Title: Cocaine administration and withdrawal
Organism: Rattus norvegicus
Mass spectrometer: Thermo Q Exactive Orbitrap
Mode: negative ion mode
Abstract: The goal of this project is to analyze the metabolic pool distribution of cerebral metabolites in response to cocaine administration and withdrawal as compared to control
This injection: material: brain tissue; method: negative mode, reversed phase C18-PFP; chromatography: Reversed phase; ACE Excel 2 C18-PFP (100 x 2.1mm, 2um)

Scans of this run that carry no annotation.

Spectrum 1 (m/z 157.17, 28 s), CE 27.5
95.10 = 16 | 100.88 = 16 | 111.10 = 13 | 111.97 = 15 | 112.92 = 88 | 125.00 = 12
127.03 = 15 | 127.87 = 13 | 129.01 = 15 | 129.93 = 5 | 138.92 = 68 | 157.06 = 1000

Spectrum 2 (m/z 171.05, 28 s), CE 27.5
97.15 = 17 | 125.14 = 64 | 126.99 = 450 | 127.69 = 29 | 139.04 = 14 | 141.41 = 32
142.23 = 36 | 142.96 = 21 | 152.05 = 59 | 153.07 = 150 | 171.11 = 1000

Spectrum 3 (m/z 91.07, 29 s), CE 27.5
58.93 = 41 | 70.98 = 48 | 89.06 = 22 | 90.93 = 1000

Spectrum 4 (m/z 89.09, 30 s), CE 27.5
88.09 = 101 | 89.02 = 1000

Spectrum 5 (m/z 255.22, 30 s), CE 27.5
174.95 = 33 | 211.07 = 132 | 235.83 = 58 | 236.98 = 1000 | 238.27 = 45 | 241.44 = 105
245.53 = 167 | 246.72 = 178 | 255.28 = 314

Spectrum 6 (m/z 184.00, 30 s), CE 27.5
57.16 = 82 | 69.00 = 98 | 73.17 = 78 | 88.95 = 405 | 92.79 = 38 | 94.19 = 52
97.08 = 41 | 101.05 = 44 | 109.07 = 266 | 113.02 = 58 | 123.10 = 51 | 125.11 = 67
139.09 = 1000 | 140.61 = 105 | 142.25 = 33 | 154.99 = 216 | 165.02 = 569 | 166.04 = 143

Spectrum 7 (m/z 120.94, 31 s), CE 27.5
77.04 = 40 | 121.02 = 1000

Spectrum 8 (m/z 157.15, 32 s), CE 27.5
74.95 = 8 | 95.01 = 6 | 96.86 = 14 | 111.04 = 22 | 112.20 = 19 | 113.10 = 85
114.15 = 11 | 116.93 = 39 | 128.26 = 16 | 129.12 = 6 | 138.04 = 16 | 139.06 = 81
157.04 = 1000

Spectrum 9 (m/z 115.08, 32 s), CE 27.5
70.85 = 16 | 86.89 = 5 | 97.12 = 9 | 114.94 = 1000

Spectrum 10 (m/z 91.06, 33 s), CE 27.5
59.03 = 59 | 71.04 = 90 | 74.96 = 5 | 88.97 = 27 | 90.92 = 1000

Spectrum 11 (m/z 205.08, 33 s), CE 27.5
124.99 = 1000 | 161.02 = 60 | 187.01 = 747

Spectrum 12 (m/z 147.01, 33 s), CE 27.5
128.88 = 1000 | 146.85 = 67

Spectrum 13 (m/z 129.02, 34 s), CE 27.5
85.02 = 171 | 100.92 = 249 | 128.94 = 1000

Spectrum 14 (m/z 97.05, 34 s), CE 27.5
79.05 = 13 | 97.11 = 1000

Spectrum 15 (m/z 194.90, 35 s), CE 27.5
96.91 = 45 | 177.04 = 1000

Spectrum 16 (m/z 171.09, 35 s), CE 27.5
78.85 = 1000 | 171.10 = 36

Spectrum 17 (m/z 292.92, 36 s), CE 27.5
194.86 = 1000

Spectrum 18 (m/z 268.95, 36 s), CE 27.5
170.92 = 1000 | 250.89 = 32

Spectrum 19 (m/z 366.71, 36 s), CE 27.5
268.91 = 1000

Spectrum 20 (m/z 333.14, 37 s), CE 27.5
152.91 = 1000 | 241.03 = 587 | 241.99 = 39

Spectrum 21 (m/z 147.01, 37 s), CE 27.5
127.98 = 1000 | 128.99 = 73 | 146.99 = 49

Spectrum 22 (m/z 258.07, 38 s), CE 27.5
152.95 = 37 | 170.89 = 1000 | 238.99 = 124

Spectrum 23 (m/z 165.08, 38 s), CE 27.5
74.94 = 69 | 85.03 = 30 | 128.95 = 319 | 146.98 = 1000 | 164.97 = 115

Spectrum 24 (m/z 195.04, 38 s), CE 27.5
98.89 = 55 | 128.89 = 1000 | 158.89 = 160 | 177.03 = 387

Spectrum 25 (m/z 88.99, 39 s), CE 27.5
58.97 = 1 | 89.14 = 1000

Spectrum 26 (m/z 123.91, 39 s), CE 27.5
124.02 = 1000

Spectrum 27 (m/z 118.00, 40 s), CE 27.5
60.94 = 3 | 72.93 = 9 | 74.08 = 59 | 118.16 = 1000

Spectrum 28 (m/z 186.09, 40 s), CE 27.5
87.96 = 148 | 88.98 = 162 | 90.15 = 65 | 91.02 = 155 | 92.05 = 217 | 93.08 = 169
93.97 = 52 | 110.83 = 63 | 115.99 = 172 | 116.96 = 115 | 118.05 = 230 | 121.94 = 118
122.89 = 137 | 123.95 = 403 | 125.05 = 65 | 133.88 = 55 | 135.00 = 57 | 135.93 = 67
140.92 = 96 | 146.20 = 135 | 147.06 = 346 | 148.04 = 325 | 149.09 = 104 | 154.05 = 55
155.02 = 75 | 165.98 = 491 | 166.99 = 1000 | 168.07 = 523

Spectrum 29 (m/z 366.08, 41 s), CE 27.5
113.02 = 31 | 118.79 = 33 | 160.82 = 54 | 178.93 = 1000 | 184.98 = 164 | 186.01 = 254
275.97 = 71 | 303.91 = 33 | 306.09 = 37 | 348.25 = 39

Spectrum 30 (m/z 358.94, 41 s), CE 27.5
170.83 = 64 | 178.97 = 302 | 186.06 = 31 | 220.95 = 216 | 239.10 = 75 | 242.14 = 203
257.08 = 36 | 268.96 = 99 | 272.95 = 327 | 273.90 = 1000 | 274.87 = 325 | 286.97 = 54
289.00 = 137 | 289.78 = 48 | 291.04 = 37 | 297.07 = 60 | 301.47 = 39 | 314.06 = 79
314.94 = 52 | 316.86 = 55 | 340.31 = 50 | 340.95 = 69

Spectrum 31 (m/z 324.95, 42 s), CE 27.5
112.92 = 45 | 118.95 = 55 | 143.05 = 64 | 144.99 = 232 | 161.03 = 67 | 178.98 = 1000

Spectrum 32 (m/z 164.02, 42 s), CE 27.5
62.98 = 687 | 100.05 = 1000 | 117.98 = 35 | 145.01 = 60 | 163.94 = 524

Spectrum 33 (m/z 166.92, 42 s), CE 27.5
123.89 = 249 | 166.97 = 1000

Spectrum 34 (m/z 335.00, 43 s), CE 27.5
166.92 = 1000

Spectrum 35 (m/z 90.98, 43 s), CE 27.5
59.06 = 23 | 71.04 = 31 | 89.00 = 35 | 90.98 = 1000

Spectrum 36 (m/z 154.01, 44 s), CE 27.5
92.96 = 14 | 108.05 = 11 | 109.02 = 26 | 110.06 = 17 | 117.99 = 8 | 136.03 = 214
136.97 = 225 | 154.02 = 1000

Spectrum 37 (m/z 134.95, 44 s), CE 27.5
90.98 = 1000 | 135.10 = 81

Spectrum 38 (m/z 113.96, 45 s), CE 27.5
114.09 = 1000

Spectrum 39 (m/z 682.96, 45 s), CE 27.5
221.05 = 65 | 280.81 = 47 | 323.25 = 41 | 340.86 = 1000 | 502.71 = 100 | 592.73 = 33
622.96 = 126

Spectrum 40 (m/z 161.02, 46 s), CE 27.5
58.99 = 72 | 70.95 = 39 | 72.99 = 128 | 82.91 = 385 | 87.00 = 60 | 100.94 = 1000
113.00 = 84 | 114.99 = 38 | 116.90 = 118 | 131.10 = 67 | 132.92 = 145 | 142.08 = 70
143.05 = 104

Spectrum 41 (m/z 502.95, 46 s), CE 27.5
178.99 = 128 | 221.12 = 216 | 262.90 = 149 | 280.94 = 342 | 425.07 = 1000 | 467.11 = 31
484.91 = 707

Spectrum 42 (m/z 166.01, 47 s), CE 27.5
92.97 = 7 | 101.98 = 11 | 106.87 = 64 | 120.99 = 20 | 123.97 = 240 | 136.96 = 8
147.08 = 16 | 149.05 = 19 | 165.98 = 1000

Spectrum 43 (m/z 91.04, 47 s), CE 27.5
58.95 = 21 | 71.03 = 32 | 88.97 = 18 | 91.12 = 1000

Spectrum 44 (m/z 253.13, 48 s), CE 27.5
86.99 = 49 | 88.91 = 265 | 91.05 = 113 | 100.93 = 388 | 113.07 = 260 | 118.96 = 357
124.96 = 42 | 130.94 = 133 | 143.07 = 379 | 148.95 = 74 | 151.10 = 98 | 160.99 = 449
178.85 = 1000

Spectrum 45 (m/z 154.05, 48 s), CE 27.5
93.04 = 17 | 108.15 = 11 | 108.97 = 25 | 110.09 = 24 | 118.01 = 12 | 135.97 = 266
137.01 = 268 | 153.95 = 1000

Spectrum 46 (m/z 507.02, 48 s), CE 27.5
253.19 = 1000

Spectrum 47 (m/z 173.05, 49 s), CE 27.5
131.07 = 1000 | 154.97 = 35 | 173.04 = 156

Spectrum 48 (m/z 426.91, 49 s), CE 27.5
130.98 = 53 | 172.99 = 1000

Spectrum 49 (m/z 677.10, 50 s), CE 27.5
221.10 = 49 | 322.99 = 37 | 341.02 = 370 | 424.82 = 162 | 503.18 = 1000

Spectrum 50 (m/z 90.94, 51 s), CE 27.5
58.98 = 58 | 70.98 = 81 | 88.96 = 37 | 90.94 = 1000

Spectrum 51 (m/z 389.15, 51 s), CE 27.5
165.05 = 510 | 285.04 = 353 | 328.08 = 156 | 372.05 = 1000
